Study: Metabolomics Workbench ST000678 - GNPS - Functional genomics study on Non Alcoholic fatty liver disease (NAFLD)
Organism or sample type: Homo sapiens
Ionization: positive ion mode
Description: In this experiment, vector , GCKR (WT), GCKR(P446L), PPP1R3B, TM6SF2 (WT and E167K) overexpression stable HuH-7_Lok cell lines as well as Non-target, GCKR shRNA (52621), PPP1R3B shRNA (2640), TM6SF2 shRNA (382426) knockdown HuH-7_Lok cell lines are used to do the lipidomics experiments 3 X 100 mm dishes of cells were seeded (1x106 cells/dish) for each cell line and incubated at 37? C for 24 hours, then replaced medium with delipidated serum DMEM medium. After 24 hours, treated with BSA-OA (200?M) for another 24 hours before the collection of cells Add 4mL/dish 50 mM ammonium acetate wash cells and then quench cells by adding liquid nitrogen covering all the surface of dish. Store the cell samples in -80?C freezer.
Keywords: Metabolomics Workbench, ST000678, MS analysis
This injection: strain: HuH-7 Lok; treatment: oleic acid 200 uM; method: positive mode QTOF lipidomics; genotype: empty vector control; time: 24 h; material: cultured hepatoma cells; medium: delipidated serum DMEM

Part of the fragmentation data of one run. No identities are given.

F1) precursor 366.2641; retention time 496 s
mz = np.array([88.1132, 366.2638])
intensity = np.array([1000, 283])

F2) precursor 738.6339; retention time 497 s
mz = np.array([133.1018, 187.1431, 393.3216, 421.3399, 421.3487, 439.3520, 656.5938, 656.6415, 669.5657, 670.5283, 670.5576, 703.5904, 721.6098, 736.2751, 738.6387])
intensity = np.array([20, 18, 26, 25, 22, 97, 140, 24, 19, 55, 48, 17, 529, 20, 1000])

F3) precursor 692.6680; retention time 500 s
mz = np.array([299.2736, 300.2774, 317.2846, 318.2878, 319.2910, 339.2906, 340.2935, 341.2965, 366.3094, 367.3101, 391.3217, 392.3255, 393.3274, 413.2685, 414.2715, 656.5682, 657.5726, 674.5843, 675.5839])
intensity = np.array([34, 46, 48, 91, 42, 301, 461, 272, 42, 31, 146, 341, 273, 60, 94, 43, 1000, 44, 887])

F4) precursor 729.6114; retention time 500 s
mz = np.array([59.0652, 329.2246, 383.3079, 384.3324, 412.3279, 664.4207, 669.5513, 671.5651, 694.4488, 694.5641, 694.5901, 712.5766, 712.6196])
intensity = np.array([108, 170, 734, 245, 380, 241, 727, 324, 165, 165, 329, 1000, 750])

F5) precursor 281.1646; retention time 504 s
mz = np.array([122.0320, 149.0224, 150.0264, 151.0276, 205.0881, 206.0866, 207.0903, 281.1625])
intensity = np.array([37, 518, 667, 1000, 47, 82, 173, 234])

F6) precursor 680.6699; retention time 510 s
mz = np.array([59.0619, 381.3006, 409.3323, 439.2039, 495.2657, 551.3284, 575.5029, 603.5331, 607.3898, 645.5787, 663.4546, 663.5832])
intensity = np.array([36, 605, 434, 45, 194, 218, 424, 97, 324, 99, 1000, 69])

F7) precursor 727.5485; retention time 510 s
mz = np.array([645.5410, 667.5191, 686.4312])
intensity = np.array([1000, 48, 71])

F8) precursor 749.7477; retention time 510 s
mz = np.array([60.0836, 88.1136, 100.1131, 101.1090, 102.1289, 184.0760, 264.2712, 321.2095, 322.2172, 349.2443, 350.2418, 350.2542, 351.2371, 351.2579, 630.5988, 630.6404, 648.6388, 687.5292, 688.5135, 689.5285, 689.5773, 749.7454])
intensity = np.array([19, 17, 60, 20, 301, 70, 59, 37, 50, 50, 62, 57, 39, 18, 58, 89, 105, 45, 29, 244, 32, 1000])

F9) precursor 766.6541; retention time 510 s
mz = np.array([119.0267, 339.2783, 415.3135, 443.3636, 467.3730, 493.3890, 495.4010, 577.5176, 577.5560, 625.5186, 625.5612, 631.6068, 670.6070, 684.5311, 684.5858, 706.5084, 706.5561, 731.6024, 749.4814, 749.5976, 749.6282, 766.6448])
intensity = np.array([47, 26, 34, 18, 198, 212, 42, 155, 28, 327, 30, 40, 29, 29, 19, 68, 21, 89, 70, 84, 33, 1000])

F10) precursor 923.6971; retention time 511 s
mz = np.array([184.0717, 301.1402, 644.5909, 645.5438, 645.6014])
intensity = np.array([39, 153, 81, 1000, 136])

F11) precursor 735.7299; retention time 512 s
mz = np.array([59.0620, 88.1121, 184.0753, 185.0747, 264.2708, 282.2863, 321.2074, 364.2085, 380.3415, 610.2581, 612.6038, 630.6169, 631.5538, 648.6110, 648.6334, 648.6606, 675.5212, 675.5456, 700.5912, 702.5237, 733.3904, 735.7375])
intensity = np.array([14, 202, 70, 14, 33, 8, 8, 8, 7, 7, 14, 153, 11, 20, 52, 11, 17, 9, 16, 11, 7, 1000])

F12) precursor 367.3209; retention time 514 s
mz = np.array([83.0859, 88.1129, 89.1156, 95.0853, 121.1023, 293.2813, 322.3144, 367.3218])
intensity = np.array([13, 368, 104, 13, 14, 12, 21, 1000])
